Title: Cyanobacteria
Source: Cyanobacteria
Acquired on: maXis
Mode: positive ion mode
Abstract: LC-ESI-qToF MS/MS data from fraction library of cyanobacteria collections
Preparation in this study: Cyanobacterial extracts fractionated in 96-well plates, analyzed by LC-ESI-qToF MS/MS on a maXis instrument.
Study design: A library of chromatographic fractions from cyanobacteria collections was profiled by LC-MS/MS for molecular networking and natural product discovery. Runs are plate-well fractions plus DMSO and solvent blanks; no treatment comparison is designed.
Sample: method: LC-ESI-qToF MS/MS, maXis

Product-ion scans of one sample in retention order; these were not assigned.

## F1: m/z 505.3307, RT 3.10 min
	133.0817		3
	173.0733		3
	188.1052		3
	250.8977		3
	264.9300		3
	295.0931		3
	299.0513		3
	302.1740		3
	328.9685		3
	375.4529		3
	398.2506		3
	399.2242		3
	424.1839		3
	433.2242		3
	462.1950		3
	463.1154		3
	486.2890		3
	487.4615		4
	498.7922		3
	503.2822		4
	503.3108		6
	505.3336		100

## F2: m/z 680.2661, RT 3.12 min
	116.0723		19
	152.0742		7
	156.0635		9
	210.0316		9
	224.0454		14
	226.0421		7
	244.1313		9
	254.1317		11
	276.1611		15
	280.1113		27
	312.1416		8
	475.2389		8
	588.3566		7
	595.2722		8
	630.2219		8
	662.2599		100
	663.2629		37
	664.2560		74
	664.3257		14
	665.2588		20
	666.2515		23
	680.2668		18

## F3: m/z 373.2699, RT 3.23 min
	105.0668		11
	130.0050		7
	142.0815		6
	145.1004		9
	161.0729		6
	161.1310		6
	185.1270		9
	199.1476		6
	213.1597		6
	222.1505		5
	227.1815		10
	239.1806		12
	242.0314		6
	254.2026		9
	261.1891		8
	319.0640		6
	336.1432		7
	337.2544		7
	347.6679		6
	355.2620		100
	356.2670		16
	373.2729		30

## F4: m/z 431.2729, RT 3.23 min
	201.0788		7
	231.1986		8
	239.0868		8
	248.9597		6
	250.0662		7
	314.1738		6
	342.1794		7
	347.2487		6
	349.0533		7
	352.8785		9
	368.0896		7
	375.9467		6
	383.1269		7
	388.8900		6
	390.1390		7
	404.9786		8
	406.2532		7
	429.2587		6
	431.2766		100

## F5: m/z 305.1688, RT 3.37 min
	113.0692		5
	122.0987		6
	133.0358		5
	141.1247		5
	166.8903		6
	167.0066		6
	183.0654		5
	191.0150		5
	201.0816		6
	217.0721		5
	230.0018		5
	237.1521		5
	245.0812		6
	247.0979		6
	247.1292		5
	249.1418		5
	275.8824		5
	278.1148		6
	281.9812		6
	284.0838		5
	291.0099		5
	305.1702		100

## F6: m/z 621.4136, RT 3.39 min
	155.0956		8
	158.9634		10
	164.9196		8
	199.1281		8
	263.0838		9
	293.2331		10
	305.1739		12
	313.2082		10
	324.9241		9
	354.9265		11
	372.9547		10
	401.1991		8
	413.1899		8
	510.8336		8
	535.1439		10
	540.0013		11
	557.9913		8
	561.0228		9
	565.1312		11
	606.7159		9
	619.3940		8
	621.4152		100

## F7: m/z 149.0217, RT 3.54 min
	45.0483		21
	98.0939		16
	105.0689		26
	105.9520		21
	116.1049		15
	119.0461		14
	130.1254		23
	132.0808		13
	132.1010		20
	134.0964		34
	134.9803		19
	135.1038		100
	149.0222		19

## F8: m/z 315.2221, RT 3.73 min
	123.0817		7
	163.1434		6
	179.1371		8
	188.0647		8
	201.0031		6
	203.0624		7
	209.1131		6
	219.0475		7
	225.0047		8
	226.1794		6
	239.1643		6
	268.2645		6
	271.8652		8
	275.2588		6
	278.2616		7
	279.2251		6
	287.9314		9
	292.9134		6
	294.9673		8
	313.1803		14
	313.2057		21
	315.2247		100

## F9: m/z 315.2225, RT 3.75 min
	129.0495		5
	149.0686		4
	151.0358		4
	154.0616		5
	169.9877		4
	189.0867		4
	189.1661		5
	198.9599		5
	213.1265		4
	226.0656		4
	239.1642		4
	245.0818		4
	249.0795		4
	252.1828		5
	257.1274		4
	270.9013		5
	276.1211		4
	278.2249		4
	312.3358		4
	313.2192		8
	313.3214		5
	315.2267		100

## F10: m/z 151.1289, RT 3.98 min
	82.0555		31
	112.0033		28
	115.0546		24
	120.0816		39
	122.0571		25
	127.1148		31
	132.0051		25
	134.0967		52
	135.1057		100
	136.1028		23
	147.0972		34
	149.0223		24
	151.1275		69

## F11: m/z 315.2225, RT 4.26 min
	109.1031		5
	149.0634		6
	167.0759		5
	171.0009		6
	181.0543		5
	184.1009		5
	189.1028		6
	204.0841		7
	234.1157		5
	245.0626		6
	245.2309		7
	252.2487		5
	263.2387		5
	271.1793		5
	279.1314		5
	283.2628		6
	290.1706		7
	295.1342		5
	296.1436		6
	313.1713		6
	313.2108		21
	315.2261		100

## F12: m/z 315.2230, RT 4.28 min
	130.0528		7
	130.1595		7
	140.9240		5
	146.0683		8
	154.0614		5
	167.0759		6
	175.1164		7
	203.9734		8
	204.1155		6
	207.0288		5
	214.9193		5
	222.9879		6
	223.0617		5
	229.0794		9
	232.8934		8
	233.1820		5
	237.0420		6
	263.1646		5
	277.9392		6
	278.9255		7
	313.2041		24
	315.2256		100

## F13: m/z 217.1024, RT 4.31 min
	83.9957		5
	96.0840		5
	113.9641		11
	119.0786		9
	125.9885		8
	130.9689		5
	176.0128		7
	195.0352		13
	215.0880		15
	215.1124		5
	215.1768		5
	217.1061		100

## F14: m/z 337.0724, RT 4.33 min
	95.0820		4
	149.1631		4
	164.1512		6
	183.0682		4
	220.9391		5
	254.1774		4
	270.9173		4
	275.1658		5
	276.0546		5
	284.0606		4
	292.9128		5
	293.2126		4
	309.6751		4
	311.1934		4
	328.2797		6
	335.0060		4
	335.1230		3
	335.1888		4
	337.0743		100

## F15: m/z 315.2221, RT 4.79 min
	134.0804		9
	149.0201		7
	168.0784		9
	183.0714		7
	197.1536		8
	201.1246		8
	215.1722		12
	219.0918		8
	220.9100		8
	221.0402		11
	227.0573		9
	231.9927		7
	232.8392		10
	235.0978		7
	249.0546		10
	253.2460		7
	259.2220		9
	276.9387		8
	313.0082		8
	313.0751		12
	313.2086		28
	315.2245		100

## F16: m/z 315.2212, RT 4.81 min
	101.9632		6
	139.0383		6
	149.0517		6
	153.0580		6
	158.9261		5
	162.9198		5
	164.9225		6
	172.1065		6
	181.0574		6
	181.1163		6
	243.8777		5
	258.9273		5
	290.0289		6
	298.9386		6
	313.1631		8
	313.2071		15
	315.2256		100

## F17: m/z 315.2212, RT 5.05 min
	62.0805		10
	144.0982		7
	170.0735		8
	199.1341		6
	207.1437		6
	211.0660		6
	214.9148		7
	230.8876		7
	232.9211		6
	272.2263		6
	286.9024		6
	291.1858		7
	297.1452		6
	308.0564		6
	310.6606		10
	312.1250		9
	313.2094		30
	313.2366		19
	315.2249		100

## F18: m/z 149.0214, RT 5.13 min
	94.0641		11
	98.9672		12
	106.0054		15
	120.0821		14
	120.1279		17
	130.0053		10
	133.0109		11
	133.0866		11
	133.9657		12
	134.0957		23
	135.1022		100
	140.0020		12

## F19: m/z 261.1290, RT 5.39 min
	129.9826		7
	158.1317		7
	189.0812		6
	194.9382		6
	197.0081		7
	241.0267		7
	243.1727		6
	243.2036		8
	255.9798		7
	259.0859		9
	259.1163		22
	259.1546		8
	259.2830		14
	261.1282		100

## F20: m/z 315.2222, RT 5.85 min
	125.0568		6
	170.1149		7
	171.1027		5
	179.0918		6
	202.0597		5
	205.9338		6
	236.0721		7
	238.0115		7
	257.1849		7
	262.9874		7
	269.9849		5
	277.0280		6
	281.7113		6
	294.1612		6
	295.2202		5
	313.1586		4
	313.2099		17
	313.2862		7
	315.2268		100

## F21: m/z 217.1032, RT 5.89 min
	53.9748		7
	111.9739		8
	116.1051		6
	135.1031		6
	141.0471		6
	151.1044		7
	155.0512		6
	156.9801		6
	158.9636		8
	168.9230		6
	174.9928		6
	179.9637		6
	184.0446		7
	187.1243		8
	201.0934		7
	201.1216		7
	215.0630		7
	215.0892		14
	215.1330		6
	217.1049		100

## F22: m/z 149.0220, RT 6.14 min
	98.9673		24
	111.0913		17
	112.9554		16
	120.0778		19
	121.0874		18
	133.9574		14
	134.0962		45
	134.9344		17
	135.1042		100
	136.1043		23
	139.0125		21
	149.0226		17

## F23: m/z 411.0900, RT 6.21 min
	109.0993		1
	124.9516		1
	131.0514		1
	135.0038		1
	201.1585		1
	226.0601		1
	276.9422		1
	277.0979		1
	318.1628		1
	337.3605		1
	352.2804		1
	366.3100		1
	367.1408		1
	367.3620		1
	374.1020		1
	389.1740		1
	393.1966		1
	395.9796		1
	397.8907		1
	405.2684		1
	408.2184		1
	411.0941		100

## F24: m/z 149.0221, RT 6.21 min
	59.9971		11
	97.0837		13
	104.0518		9
	121.0897		11
	122.0969		10
	123.9631		14
	133.9699		10
	134.0957		69
	135.1057		100
	135.1518		19
	136.1104		11
	136.9927		14

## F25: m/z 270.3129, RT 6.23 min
	128.9502		5
	135.0014		6
	158.9613		8
	161.0103		6
	164.9814		5
	183.0580		6
	205.0724		6
	207.0436		5
	221.8606		6
	225.1303		5
	227.1669		5
	228.1772		5
	229.2125		6
	237.9412		5
	243.0488		5
	247.0581		5
	248.1103		6
	251.1728		6
	251.2265		5
	262.8038		5
	268.2093		5
	270.3159		100

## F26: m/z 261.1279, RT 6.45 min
	110.0931		39
	111.0495		55
	113.0570		52
	133.9861		44
	144.0029		53
	159.1246		44
	169.0527		45
	181.9558		45
	191.0213		66
	203.9712		52
	208.9294		54
	223.8721		65
	237.1164		44
	259.1185		100
	259.1711		30
	259.2769		39

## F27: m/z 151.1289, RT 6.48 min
	78.9719		6
	107.0747		9
	110.0117		10
	117.0723		10
	120.0813		23
	121.0832		7
	126.0046		8
	133.0914		9
	134.0956		29
	135.1044		100
	136.1062		14
	138.0920		8
	139.0690		10
	148.1106		7
	151.1297		28

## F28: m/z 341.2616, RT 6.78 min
	140.0658		91
	158.9914		83
	159.0190		70
	194.1142		74
	200.0705		91
	214.9115		65
	214.9757		69
	251.1193		78
	264.2026		96
	286.1616		67
	293.2033		74
	301.1278		65
	302.0920		85
	303.1548		100
	310.9030		74
	326.1819		95
	339.1716		89
	339.2530		91

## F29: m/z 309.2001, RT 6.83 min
	57.0800		4
	95.0843		5
	107.9653		5
	128.9548		4
	149.0226		8
	173.1264		4
	198.9407		6
	199.0389		5
	219.0950		5
	221.1561		4
	239.0847		4
	258.7292		5
	261.0069		5
	281.0743		4
	291.1081		4
	296.3366		5
	302.2617		5
	307.1569		8
	307.1858		7
	307.2180		8
	307.2652		5
	309.2036		100

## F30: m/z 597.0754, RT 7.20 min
	158.9641		7
	186.0864		8
	203.0006		7
	211.0897		8
	217.0909		8
	225.1128		7
	226.9528		6
	254.1119		6
	282.2034		7
	285.1463		6
	309.1969		7
	414.8399		7
	426.9286		7
	428.9170		9
	459.0710		8
	509.1821		7
	526.8918		6
	563.8525		8
	594.6036		9
	595.3220		12
	595.3701		30
	597.0838		100

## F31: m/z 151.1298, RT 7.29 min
	75.9369		8
	103.0535		8
	109.0807		9
	120.0812		8
	123.0621		12
	130.9581		8
	132.0170		10
	133.0043		11
	134.0959		30
	135.0525		8
	135.1047		100
	136.1078		18
	151.1302		42

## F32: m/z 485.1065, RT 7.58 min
	181.9857		1
	223.0673		1
	289.0204		1
	299.0813		1
	395.2202		1
	430.1748		1
	472.2977		1
	483.2664		1
	485.1129		100

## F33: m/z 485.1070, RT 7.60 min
	149.0981		1
	209.0388		1
	224.0599		1
	243.0119		1
	283.0811		1
	301.0725		1
	319.8124		1
	358.0881		1
	396.8835		1
	419.1880		1
	432.0899		1
	448.8606		1
	465.1241		1
	482.3104		1
	485.1136		100

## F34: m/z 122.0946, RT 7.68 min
	89.9208		8
	105.9536		5
	106.0675		6
	107.0713		27
	107.0925		6
	122.0964		100

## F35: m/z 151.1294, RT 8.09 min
	106.0611		7
	110.0097		6
	120.0801		24
	121.0264		7
	122.1081		6
	134.0962		23
	135.0551		8
	135.1049		100
	136.1081		7
	137.1094		6
	151.1300		42

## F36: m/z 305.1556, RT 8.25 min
	100.9952		8
	149.0199		6
	161.1015		6
	174.1047		8
	217.0733		8
	220.1126		7
	256.8793		11
	259.2515		7
	303.1052		12
	303.1831		7
	305.1600		100

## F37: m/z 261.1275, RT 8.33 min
	110.0702		6
	118.0823		5
	132.0078		6
	167.1281		8
	209.1021		8
	247.1555		5
	258.2942		8
	259.0847		6
	259.1235		19
	259.1794		10
	261.1304		100

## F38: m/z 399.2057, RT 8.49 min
	156.1366		5
	172.1174		4
	179.1244		4
	226.1771		4
	308.8752		6
	316.1151		4
	322.2731		5
	329.1257		4
	330.9949		4
	331.8390		4
	333.2144		6
	334.9677		5
	363.0501		4
	367.1454		4
	376.2267		4
	378.7439		4
	383.4135		5
	397.2173		8
	397.2560		4
	397.3400		5
	397.4828		4
	399.2117		100

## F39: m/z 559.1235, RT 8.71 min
	149.0182		2
	161.0562		2
	188.1009		2
	254.1407		2
	268.2818		1
	281.0448		1
	301.0653		2
	301.2085		3
	322.7343		1
	356.0692		2
	371.1016		2
	372.6879		2
	373.0961		1
	405.0092		1
	405.4819		2
	430.9228		2
	469.3361		1
	475.0443		2
	537.3175		2
	541.3198		2
	555.9656		1
	559.1304		100

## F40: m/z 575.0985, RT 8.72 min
	153.0905		5
	192.9409		4
	257.0551		5
	288.9431		4
	291.2349		4
	298.0835		4
	301.2115		4
	430.9173		6
	437.1845		3
	439.1568		4
	453.2273		4
	516.4020		4
	540.8430		5
	573.2867		4
	573.4332		8
	573.5202		5
	575.1058		100

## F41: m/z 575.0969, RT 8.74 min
	111.1146		5
	226.9469		4
	278.1463		4
	299.1942		4
	301.2148		4
	306.8953		5
	438.2074		6
	439.8670		5
	444.7177		6
	530.8096		6
	533.1000		5
	537.5063		4
	541.4677		4
	561.8509		4
	566.4832		4
	572.3861		4
	573.2911		4
	573.4102		6
	573.4484		6
	573.4817		4
	575.1055		100

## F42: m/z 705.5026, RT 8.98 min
	158.9643		8
	220.9343		9
	221.1532		8
	226.9485		27
	288.9225		9
	300.9720		8
	327.2400		8
	342.3174		8
	362.9388		15
	430.9183		33
	481.3061		8
	487.2221		9
	492.8791		8
	498.8946		15
	519.9214		8
	560.8606		8
	566.9063		8
	639.4524		8
	645.8848		7
	681.0825		8
	690.1964		8
	705.5123		100

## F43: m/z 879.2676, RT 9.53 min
	116.0545		2
	128.1478		1
	172.1142		9
	173.1187		1
	217.1058		1
	226.9506		1
	265.9680		1
	268.0233		1
	288.0309		2
	364.8801		1
	471.1058		100
	471.3186		2
	472.1063		28
	472.1837		1
	473.1021		53
	473.2101		1
	474.1035		17
	475.0998		9

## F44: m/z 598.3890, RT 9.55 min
	135.0064		8
	226.9504		8
	231.0849		7
	240.2589		9
	272.1976		8
	327.9317		7
	346.7910		7
	457.6822		10
	466.2282		7
	533.9779		8
	540.2689		9
	557.2094		7
	576.2061		8
	583.3796		7
	587.4097		11
	587.9080		10
	595.3853		35
	595.9351		16
	596.0346		7
	596.3851		23
	596.4048		28
	598.3937		100

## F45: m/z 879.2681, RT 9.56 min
	128.1440		3
	172.1145		8
	174.1153		4
	208.0762		3
	213.0808		3
	217.1027		3
	226.9496		5
	270.9712		3
	286.0298		4
	288.0370		4
	382.8174		3
	395.0820		3
	403.7923		3
	471.1043		100
	472.1057		20
	473.1010		52
	474.1003		11
	475.1001		5
	476.1003		5
	605.9046		3
	702.3531		3
	741.8640		3

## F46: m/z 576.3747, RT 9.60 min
	130.1647		5
	134.0923		4
	135.0897		4
	144.0772		4
	155.1807		5
	166.0866		5
	226.9512		5
	231.9267		5
	254.1407		5
	377.2273		7
	388.1627		4
	408.1269		4
	413.2286		4
	438.2450		4
	450.7817		4
	540.3708		4
	545.3322		5
	565.8962		5
	573.4352		11
	573.9089		12
	574.4128		14
	576.3819		100

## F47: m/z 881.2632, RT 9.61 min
	149.0935		9
	158.9667		16
	172.1138		34
	173.1163		10
	215.0871		9
	217.1058		16
	226.9527		23
	287.2035		10
	373.1028		9
	385.2355		9
	401.9151		9
	471.1046		100
	472.1080		20
	473.1011		75
	474.1026		13
	474.8751		9
	475.0997		19
	581.7515		9
	609.8949		9
	651.8162		13
	737.0425		10
	815.5045		13

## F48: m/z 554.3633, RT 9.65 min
	108.0813		5
	210.1107		10
	214.1541		6
	221.1444		8
	233.0828		6
	387.3945		5
	402.2742		6
	417.7380		5
	495.8483		6
	511.8128		6
	514.8201		7
	543.3853		7
	543.8738		7
	545.3832		6
	551.3552		18
	551.6373		7
	551.8197		6
	551.8966		7
	552.2504		5
	552.3625		14
	552.6359		7
	554.3704		100

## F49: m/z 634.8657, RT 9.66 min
	120.9871		4
	158.9655		15
	170.8951		4
	226.9523		12
	270.9710		5
	293.2107		4
	311.2854		5
	362.9250		9
	364.9329		5
	415.0144		5
	430.9187		8
	498.8352		5
	503.3211		5
	535.7960		6
	566.8812		5
	569.3145		7
	578.3004		5
	584.2307		5
	599.3923		5
	615.6783		6
	632.4492		5
	633.1479		100

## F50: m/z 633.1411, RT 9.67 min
	158.9629		2
	169.0583		1
	225.0665		1
	226.9534		2
	227.0371		1
	302.1760		1
	362.9290		3
	371.1048		2
	372.1070		2
	373.0999		1
	430.9109		3
	435.1470		1
	447.1223		1
	498.9129		2
	549.3131		1
	598.3964		1
	598.8873		1
	610.1017		1
	631.2767		1
	631.4294		1
	631.4659		2
	633.1506		100

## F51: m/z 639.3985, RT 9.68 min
	158.9668		6
	161.0209		6
	183.0963		6
	200.1077		8
	224.0990		7
	231.0603		6
	248.2114		9
	283.2645		7
	291.9005		7
	295.8818		6
	368.3822		6
	441.4799		6
	481.3328		6
	555.5482		6
	569.3079		9
	606.9058		7
	631.4266		7
	635.1492		18
	636.1483		100
	636.4020		8
	637.1469		68
	637.3883		12

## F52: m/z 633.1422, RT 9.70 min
	225.0609		24
	226.9501		20
	266.9986		20
	281.0485		20
	282.0652		19
	298.0825		25
	355.0732		26
	356.0697		18
	357.0682		24
	361.0347		21
	362.9252		31
	371.1001		44
	372.1048		36
	373.0983		100
	374.0977		35
	430.9115		29
	431.0854		19
	446.1233		25
	447.1197		26
	598.9147		21

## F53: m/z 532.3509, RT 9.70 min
	188.1092		5
	226.9532		6
	284.3005		6
	298.6784		9
	342.2737		6
	350.8725		6
	395.2225		8
	395.7275		7
	401.2215		6
	407.1814		6
	436.7635		8
	465.0864		9
	465.2272		9
	469.1381		7
	497.7873		6
	521.3676		17
	521.8649		7
	529.0281		5
	529.8183		6
	530.3863		28
	530.4775		6
	532.3580		100

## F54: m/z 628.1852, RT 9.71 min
	167.0525		14
	207.0316		24
	223.0648		43
	224.0650		26
	225.0440		35
	266.9984		22
	268.9954		14
	281.0500		23
	285.0099		66
	286.0128		12
	297.0811		17
	301.0580		14
	324.9877		13
	355.0711		51
	356.0699		29
	359.0289		14
	362.0413		12
	371.1037		100
	372.1011		46
	373.0995		27
	445.1168		27
	447.1226		15

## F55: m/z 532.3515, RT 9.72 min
	128.0753		3
	166.0892		3
	188.1010		3
	195.1253		4
	254.1405		4
	276.1581		4
	328.9454		4
	395.2322		4
	469.8408		4
	489.8232		4
	521.3627		7
	521.8705		12
	522.3802		4
	529.3135		5
	529.3662		4
	529.8123		9
	529.8750		5
	529.8863		5
	530.3135		6
	530.3752		9
	530.8181		4
	532.3580		100

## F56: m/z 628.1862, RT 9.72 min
	223.0627		63
	224.0657		11
	225.0491		19
	244.1709		11
	266.9941		24
	281.0532		15
	282.0499		15
	286.0193		19
	297.0825		18
	299.0625		15
	303.0241		12
	334.7749		11
	355.0709		35
	356.0722		18
	357.0625		11
	371.0994		100
	372.1032		37
	373.1025		26
	395.2683		12
	445.1212		11
	446.1191		21
	447.1164		11

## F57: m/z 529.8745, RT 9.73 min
	128.1541		38
	133.0826		38
	158.9660		66
	226.9561		51
	247.1997		44
	254.1408		62
	298.1661		39
	305.1827		39
	377.2159		69
	395.2228		41
	423.3715		44
	429.3092		45
	481.2685		47
	502.2416		41
	519.3936		41
	521.3633		74
	521.8688		49
	522.3734		48
	527.4020		92
	527.4534		45
	527.7974		44
	529.8806		100

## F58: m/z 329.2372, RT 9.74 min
	114.1391		7
	149.0644		6
	159.9768		7
	179.1805		7
	202.8789		8
	234.1994		8
	251.0664		8
	265.9628		9
	267.2661		7
	275.2335		7
	285.2777		17
	286.2813		11
	287.2798		7
	303.2881		7
	304.2871		7
	317.7450		9
	324.1982		8
	325.2310		7
	326.1325		7
	326.3733		10
	327.2152		13
	329.2417		100

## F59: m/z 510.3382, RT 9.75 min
	166.0854		7
	172.1184		11
	177.1060		11
	178.9434		7
	188.1010		7
	195.1364		9
	220.0745		7
	330.1375		6
	340.1855		6
	343.1762		8
	373.7144		10
	441.2936		7
	467.8026		7
	473.1051		7
	494.3697		7
	499.3634		6
	499.8557		8
	503.3125		6
	507.3180		18
	508.3346		8
	508.5822		12
	510.3449		100

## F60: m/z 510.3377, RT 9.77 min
	136.1117		2
	188.1021		5
	226.9532		5
	306.9164		2
	320.6854		3
	357.2342		3
	359.2720		3
	373.2131		4
	380.7839		3
	402.7991		3
	471.1129		5
	473.1079		4
	499.3483		3
	499.8550		3
	500.0277		2
	500.3682		5
	500.8618		3
	507.3280		4
	507.8706		7
	508.3612		7
	508.5779		9
	510.3446		100

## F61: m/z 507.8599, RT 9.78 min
	90.9751		48
	102.0681		49
	133.0887		73
	144.0748		49
	188.1036		42
	210.1195		49
	226.9530		37
	257.0550		40
	320.1831		44
	337.1311		45
	385.3762		38
	437.2379		39
	438.2242		43
	441.3375		40
	464.2838		44
	471.0996		84
	496.8683		43
	499.3617		74
	499.8586		40
	500.3658		42
	505.3364		47
	507.8616		100

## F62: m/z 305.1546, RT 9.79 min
	158.9693		7
	236.0332		7
	238.9529		7
	303.1084		6
	303.1383		6
	305.1573		100

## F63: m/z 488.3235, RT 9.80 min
	194.1978		6
	216.9250		7
	235.2817		6
	342.1998		6
	351.1976		6
	352.1968		6
	352.7124		5
	411.1801		6
	421.2447		6
	421.9434		5
	427.1921		5
	448.2290		6
	455.8238		8
	456.1935		6
	457.2397		5
	477.8437		6
	485.2956		7
	485.7970		10
	486.2896		6
	486.3863		8
	486.8012		7
	488.3304		100
